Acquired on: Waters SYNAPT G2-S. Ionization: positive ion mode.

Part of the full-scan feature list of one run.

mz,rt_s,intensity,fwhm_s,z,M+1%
834.3209,656,4.8e3,42,-,-
846.2952,656,4.7e3,30,-,-
841.7786,656,4.5e3,42,-,-
814.2745,660,1.1e4,39,-,-
814.1288,660,8.7e3,48,-,-
841.9501,660,6.8e3,25,-,-
849.4052,660,6.0e3,39,-,-
792.4760,660,5.2e3,39,-,-
808.4054,660,4.9e3,30,-,-
805.3318,660,4.1e3,34,-,-
833.1350,660,3.5e3,21,-,-
840.5702,665,5.5e3,30,-,-
814.1957,665,5.0e3,42,3,164
822.4837,665,4.8e3,34,-,-
827.5310,665,4.7e3,37,-,-
833.4871,665,4.6e3,39,-,-
837.0527,665,3.9e3,34,-,-
815.6897,665,3.8e3,34,-,-
848.8807,665,3.8e3,30,-,-
673.2253,668,6.2e3,30,-,-
847.7387,668,5.8e3,42,-,-
843.7330,668,5.6e3,26,-,-
847.2662,668,4.8e3,51,-,-
838.0995,668,4.2e3,33,-,-
832.3964,668,3.9e3,26,-,-
826.1374,668,3.8e3,25,-,-
844.9537,668,3.6e3,25,-,-
848.7301,673,4.6e3,30,-,-
834.2842,673,4.2e3,25,-,-
827.8231,673,3.2e3,38,-,-
833.8607,677,4.0e3,26,-,-
818.3997,677,3.1e3,30,-,-
813.2697,677,3.0e3,25,-,-
814.3922,682,4.5e3,26,-,-
799.5218,682,3.7e3,35,-,-
288.2890,694,1.7e5,12,-,-
425.1555,698,2.6e5,17,-,-
339.2883,698,4.9e3,68,-,-
279.1569,698,2.4e3,26,-,-
230.2476,703,3.2e4,14,1,15
